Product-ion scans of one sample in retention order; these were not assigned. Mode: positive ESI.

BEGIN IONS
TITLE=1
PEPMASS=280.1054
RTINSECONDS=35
280.1052 11
263.0795 5
262.0747 9
253.0374 5
216.0715 9
209.1330 4
170.0607 4
152.0532 6
151.0635 9
150.0588 100
133.0312 36
130.0490 18
110.0720 5
105.0564 6
104.0521 35
102.0532 7
84.0425 26
END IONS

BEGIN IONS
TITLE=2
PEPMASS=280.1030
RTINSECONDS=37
280.1036 8
262.0729 8
217.0692 5
216.0717 9
168.0681 5
151.0900 4
151.0624 9
150.0585 100
136.0746 21
133.0304 39
130.0510 17
116.0696 7
104.0533 33
102.0560 7
84.0446 14
END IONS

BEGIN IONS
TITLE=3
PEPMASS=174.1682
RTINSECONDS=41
174.1709 21
157.1409 22
156.1398 100
150.0122 8
85.0634 5
END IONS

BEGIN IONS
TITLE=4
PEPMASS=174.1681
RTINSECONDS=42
174.1667 15
157.1407 16
156.1388 100
85.0635 5
END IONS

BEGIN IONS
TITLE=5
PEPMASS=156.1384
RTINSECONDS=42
156.1401 100
150.9758 7
144.9822 3
142.9651 3
142.0509 5
139.0830 3
137.0932 3
131.9707 3
126.9945 3
125.0008 8
113.9636 3
113.0939 4
85.0644 11
84.0797 3
80.9918 4
END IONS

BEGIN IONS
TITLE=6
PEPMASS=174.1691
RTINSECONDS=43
174.1681 25
157.1433 16
156.1382 100
150.0137 6
85.0638 6
END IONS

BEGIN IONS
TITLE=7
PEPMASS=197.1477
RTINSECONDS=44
197.1459 44
179.1377 9
178.1356 27
125.0053 4
113.0883 7
112.0867 82
96.0646 4
95.0596 100
85.0624 5
END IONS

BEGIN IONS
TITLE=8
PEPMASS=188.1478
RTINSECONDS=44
188.1461 66
181.9504 8
181.1295 10
171.1140 8
169.1359 11
166.9943 10
163.9380 14
162.0653 11
162.0084 12
160.9992 16
148.0829 7
146.9642 16
146.1386 16
145.1335 100
143.0018 16
137.9722 8
131.1148 22
129.1079 10
128.1087 77
119.9718 11
117.9314 8
114.9736 13
114.0958 10
105.0721 10
87.0991 33
86.0951 82
84.9566 10
END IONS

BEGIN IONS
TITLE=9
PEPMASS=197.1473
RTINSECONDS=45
197.1465 65
178.1350 32
176.0125 4
113.8720 4
113.0902 4
112.0861 84
95.0597 100
END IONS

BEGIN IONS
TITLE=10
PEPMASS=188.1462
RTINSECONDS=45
188.1452 16
181.9489 10
174.0469 6
171.1986 5
163.9416 7
148.0975 6
146.9904 4
146.1299 4
145.1333 100
131.1152 14
130.1118 5
128.1050 55
126.0314 7
114.9735 6
114.0869 5
102.9855 5
97.0993 5
90.9482 4
86.0946 34
END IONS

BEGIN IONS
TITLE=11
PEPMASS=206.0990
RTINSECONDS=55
189.0739 12
188.0709 100
170.0569 5
159.0923 5
146.0612 38
144.0794 10
118.0644 14
END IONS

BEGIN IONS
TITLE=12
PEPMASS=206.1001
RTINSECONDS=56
189.0760 11
188.0720 100
159.0918 7
147.0640 6
146.0596 45
144.0819 14
143.0714 4
132.0820 10
130.0670 5
118.0662 16
115.0513 6
END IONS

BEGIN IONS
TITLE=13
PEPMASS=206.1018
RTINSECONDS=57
189.0759 16
188.0709 100
159.0928 5
146.0600 20
144.0834 10
132.0821 6
118.0641 6
END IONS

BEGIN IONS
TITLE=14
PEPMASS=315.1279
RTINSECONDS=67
313.1759 6
313.0477 6
300.1643 16
292.9547 9
292.8090 9
290.1058 7
285.2169 5
271.1074 10
270.1004 5
264.9960 7
263.9073 5
261.1366 8
259.0523 8
253.1490 8
246.9065 10
229.1605 8
223.0477 7
219.0182 5
212.0907 5
205.9917 9
200.1509 9
197.0320 7
194.9979 8
185.1053 5
184.9768 10
174.0928 10
149.0592 100
140.9795 8
138.9794 5
137.1063 5
105.0310 9
103.0592 5
END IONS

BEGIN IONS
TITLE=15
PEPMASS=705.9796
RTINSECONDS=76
646.0168 6
645.0121 28
644.0760 7
644.0137 100
643.9544 7
640.9940 9
627.4562 7
626.5322 7
625.1050 13
623.0499 8
622.0408 7
605.7075 9
602.8470 10
601.9997 6
586.9155 12
573.0880 7
571.4892 11
560.9615 7
560.0641 8
545.4395 7
526.9297 8
520.9731 6
483.9308 8
430.8383 6
426.3692 8
381.4393 9
357.8371 10
350.9225 10
316.9507 10
315.9856 8
289.8708 9
287.9416 7
258.2167 15
202.9345 9
89.1085 8
84.9107 8
END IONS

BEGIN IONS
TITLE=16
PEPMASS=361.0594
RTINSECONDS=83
361.0598 100
359.0201 36
343.0488 18
342.9848 10
341.0134 17
331.0244 12
321.0734 7
312.9742 8
305.0576 12
281.2093 7
273.0877 7
271.9386 10
269.0220 8
255.0051 8
245.0353 34
245.0086 8
229.0156 8
227.0963 9
227.0273 14
219.0544 10
215.0211 11
211.0006 11
205.0872 8
204.0372 7
201.0389 19
201.0064 7
190.9818 8
188.0393 8
184.0383 8
183.0326 10
177.9921 8
170.9915 10
164.9824 8
124.9919 12
107.0504 28
95.0845 8
END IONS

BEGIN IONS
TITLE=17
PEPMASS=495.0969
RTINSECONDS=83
363.0737 6
362.0624 35
361.0583 100
360.9948 4
343.0547 13
313.2073 6
263.0461 13
246.0399 9
245.0324 44
227.0223 18
219.0564 7
209.0139 12
201.0445 10
183.0350 17
165.0223 10
147.0163 5
END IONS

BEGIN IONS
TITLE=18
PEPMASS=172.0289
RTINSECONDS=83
167.0350 9
167.0067 10
165.0211 6
163.0087 8
162.0605 5
162.0083 6
150.0116 18
148.0457 7
147.0106 10
143.9971 5
132.0027 17
131.9315 8
122.0173 6
108.0538 8
107.0482 100
84.9585 7
END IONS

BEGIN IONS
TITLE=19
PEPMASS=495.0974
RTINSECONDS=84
365.0529 5
363.0721 7
362.0630 24
361.0592 100
361.0208 8
343.0563 7
263.0486 5
245.0331 34
227.0215 8
209.0180 8
201.0415 8
183.0328 9
147.0129 6
END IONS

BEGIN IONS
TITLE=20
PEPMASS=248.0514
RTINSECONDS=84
246.0377 20
245.0331 65
244.9759 8
225.9896 9
223.9890 7
209.0046 9
201.0432 16
191.0339 12
182.9208 6
181.1734 9
181.0331 100
180.9980 6
180.0857 10
173.0279 9
172.0325 33
167.0638 5
167.0030 7
160.9956 10
158.9923 7
136.0728 7
118.0331 8
108.0465 5
107.0489 47
75.0427 6
END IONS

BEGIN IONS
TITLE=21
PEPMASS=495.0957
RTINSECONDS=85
362.0620 15
361.0593 100
361.0107 5
343.0445 11
263.0451 5
245.0316 21
227.0226 9
183.0329 5
END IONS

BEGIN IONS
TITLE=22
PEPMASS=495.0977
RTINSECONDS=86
362.0652 26
361.0591 100
343.0544 6
263.0469 5
245.0319 33
227.0228 14
201.0462 12
183.0352 9
165.0215 7
END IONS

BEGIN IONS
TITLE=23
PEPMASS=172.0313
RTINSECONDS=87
172.0291 16
169.0197 7
168.0239 6
165.0159 9
163.0045 7
161.0468 8
157.9537 7
156.1344 7
152.9515 9
150.0103 29
149.9804 6
149.0081 6
147.9820 10
147.0156 7
132.0039 7
130.9664 5
120.9834 6
118.0248 12
108.9757 5
107.0716 9
107.0487 100
105.0484 5
88.0049 6
84.9585 22
END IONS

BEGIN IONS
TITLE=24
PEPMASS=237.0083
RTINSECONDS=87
233.0328 25
227.0225 35
219.0559 18
214.0710 26
213.0065 16
210.1373 24
209.0155 60
204.0196 18
201.0441 91
196.9777 23
184.9998 17
183.0332 100
180.9012 24
166.0830 38
165.0256 67
162.9896 24
158.9208 19
149.9992 25
148.9980 30
110.9719 23
107.0476 21
107.0373 21
90.9672 26
86.0966 24
84.9614 21
83.0882 38
END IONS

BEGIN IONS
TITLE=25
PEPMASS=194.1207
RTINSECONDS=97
194.1189 100
178.9862 7
177.0074 8
165.0761 10
165.0071 6
154.9442 7
152.9911 10
152.0384 11
149.9457 6
149.0140 7
136.0518 10
135.0460 56
126.0335 8
108.0532 10
99.9893 6
END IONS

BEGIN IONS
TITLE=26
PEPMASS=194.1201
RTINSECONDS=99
194.1177 100
192.2440 9
179.1113 6
178.0625 6
177.0309 5
170.9714 4
166.9868 5
162.0076 8
151.0884 6
149.1148 6
140.9950 7
135.0439 14
83.0859 4
79.0565 7
END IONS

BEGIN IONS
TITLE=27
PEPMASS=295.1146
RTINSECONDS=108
295.1180 18
274.8641 7
272.8723 5
271.1053 5
267.0565 8
257.0944 7
232.9178 9
227.8549 6
218.1090 6
159.0744 7
151.1132 7
150.9821 5
150.0779 100
136.0746 14
105.0319 9
84.0594 8
END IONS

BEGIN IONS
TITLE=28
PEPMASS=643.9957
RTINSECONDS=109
641.3276 33
641.0469 61
641.0029 100
640.9310 37
621.9953 39
602.0407 41
593.7925 37
587.3318 63
534.0363 44
512.9652 43
503.7841 48
497.8422 37
482.7796 43
476.8169 43
469.9883 37
444.0488 35
436.9820 46
432.7811 31
425.9894 48
398.9153 31
397.8190 31
396.0832 56
393.9721 31
372.9680 33
359.2497 37
357.1695 39
350.0669 41
310.9397 44
271.1112 41
249.2419 39
239.9730 76
220.9703 48
156.8934 61
155.0284 41
123.1058 46
121.0636 43
END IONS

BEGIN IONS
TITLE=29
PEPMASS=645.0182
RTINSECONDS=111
645.0106 100
642.0082 59
627.0212 46
603.1690 66
593.2899 56
576.1866 59
563.6777 88
560.1863 46
557.2432 90
556.1880 59
552.7776 44
540.8417 41
517.5509 54
502.8903 39
491.0954 59
481.4349 51
455.3072 81
455.1238 41
454.3404 56
398.9013 54
371.9810 49
356.8732 41
339.1015 44
337.1893 49
324.9925 44
312.9538 49
288.1556 54
285.0649 78
245.9314 54
214.9279 49
173.1293 83
140.0627 51
END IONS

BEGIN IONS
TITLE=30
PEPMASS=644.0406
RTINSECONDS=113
641.5115 43
641.0009 100
639.2137 26
621.9940 41
582.0140 34
575.9438 28
572.5093 43
571.7084 39
555.9411 26
538.1331 44
525.5197 56
514.0623 43
511.2222 29
487.0945 34
486.9286 48
481.8313 34
478.9969 33
471.7785 29
450.7940 44
449.9235 33
446.1858 36
393.4108 48
385.4575 31
349.1063 28
345.1538 28
341.2433 39
338.8953 34
316.1467 36
297.9441 44
270.9737 39
105.1103 34
END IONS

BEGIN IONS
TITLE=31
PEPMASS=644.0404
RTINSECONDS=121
641.0084 55
630.9500 39
622.0258 100
603.0166 42
592.4530 35
585.0590 41
583.1265 41
582.0825 35
572.3296 45
568.3686 39
565.9001 45
561.6154 38
549.9419 41
545.0243 56
531.1088 35
530.3986 38
499.3135 52
486.3855 50
475.7278 64
464.9515 36
464.5689 42
463.2058 38
461.4442 32
458.9642 47
435.0529 38
434.0330 42
415.1443 56
391.0153 53
386.8951 50
381.1786 38
342.9500 39
336.3827 53
309.9644 56
304.1206 32
296.8911 38
279.8866 42
END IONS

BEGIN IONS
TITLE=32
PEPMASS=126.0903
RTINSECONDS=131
126.0906 48
115.0294 10
110.0443 8
108.0412 9
102.9666 9
98.0654 11
84.9585 100
END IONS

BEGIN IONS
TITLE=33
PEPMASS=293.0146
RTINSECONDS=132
293.0159 100
291.2329 8
275.1191 6
273.0667 5
269.9725 6
266.9089 6
260.1073 7
258.9833 8
251.1381 6
245.0220 7
238.9969 8
227.9312 7
219.0081 7
202.9528 8
179.1488 7
175.0987 6
169.1009 7
167.0147 9
154.9403 5
145.1362 6
144.0650 7
142.9405 8
140.9862 6
129.1097 6
96.0802 6
77.0334 7
END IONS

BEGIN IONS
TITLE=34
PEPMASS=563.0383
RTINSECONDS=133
363.0161 7
295.0095 13
294.0168 21
293.0119 100
271.0359 6
156.0108 4
END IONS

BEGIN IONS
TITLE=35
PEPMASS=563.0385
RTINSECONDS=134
561.2895 4
494.8698 4
493.9528 9
480.0565 4
452.2240 4
440.0679 5
436.1009 5
424.4252 5
419.1065 5
417.0860 4
386.0290 5
376.7082 6
376.0341 5
358.2451 6
328.9948 4
311.0260 11
295.0038 14
294.0081 6
293.0132 100
292.9583 7
271.0255 6
270.9796 5
264.9744 6
238.1529 5
217.0322 6
203.0982 4
156.0097 9
142.0382 5
108.0408 5
END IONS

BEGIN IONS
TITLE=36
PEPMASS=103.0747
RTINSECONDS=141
103.0746 100
93.0559 4
88.0236 11
75.0427 36
END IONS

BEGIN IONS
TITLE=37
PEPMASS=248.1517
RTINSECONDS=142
248.1537 100
245.1078 3
239.1105 7
230.2017 7
229.2026 31
228.0882 4
227.1465 4
226.0957 6
225.0914 77
215.0534 4
202.9986 4
202.1072 12
197.1283 5
191.0183 3
184.1002 6
182.0701 4
174.9838 4
156.1233 8
155.1175 17
145.0649 4
121.0622 4
119.0473 7
118.0853 27
115.1058 5
113.0710 10
112.1145 5
107.0492 4
101.0710 3
END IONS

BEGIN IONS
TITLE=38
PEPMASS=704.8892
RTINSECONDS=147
691.3115 8
685.1037 6
656.6581 7
650.0448 7
644.0071 100
629.2424 7
622.0207 9
610.3303 8
597.0637 6
553.5521 9
543.3171 11
542.0756 6
521.2099 7
504.6502 8
499.0070 8
473.8391 11
468.9138 8
452.0638 6
441.8772 7
434.0341 8
431.5147 7
431.4033 8
430.0289 7
422.1642 8
419.0209 10
417.0691 10
409.7732 7
392.1006 9
341.0724 11
251.8610 9
197.1222 9
187.1047 15
168.0405 6
141.0356 7
118.9748 9
86.0938 8
END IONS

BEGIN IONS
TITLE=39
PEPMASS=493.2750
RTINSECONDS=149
493.2802 100
491.2621 8
490.9456 10
487.2581 8
477.2883 7
464.2524 16
444.1025 10
442.7773 10
439.1093 10
420.8452 8
420.1827 8
409.8745 9
387.9107 7
385.2913 8
354.0118 7
349.2605 7
345.0144 7
330.0486 9
329.9310 8
322.1493 8
318.2212 8
290.9675 7
279.1385 9
253.1045 7
245.0613 9
244.1308 9
226.0946 7
214.2030 7
212.1808 11
189.1422 8
189.1240 8
178.9924 12
155.1129 7
151.1173 8
150.9740 7
132.0795 8
END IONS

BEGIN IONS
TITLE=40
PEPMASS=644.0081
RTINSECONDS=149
644.0143 100
641.5000 8
640.9994 7
623.0336 8
622.0364 7
603.0110 11
602.0267 24
542.0288 7
535.0981 7
526.4045 8
525.8094 7
522.9689 7
518.6115 8
513.9202 12
506.8830 13
506.1878 8
503.9999 8
499.6956 8
477.9784 7
475.7826 9
473.3104 11
463.5415 10
457.2512 9
446.4554 9
422.9978 7
412.4497 8
409.9897 10
398.4336 7
396.1120 8
387.2659 8
387.0463 9
381.4267 8
373.8921 7
322.0710 7
261.8743 7
186.9663 8
END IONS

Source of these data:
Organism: Homo sapiens
Acquired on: impact
Sample: clinical group: healthy; method: C18 reverse phase, ESI positive, Maxis Impact HD; time: day 2; extract: ethanol-water (9:1); material: feces
Project: Malawi Legume Study
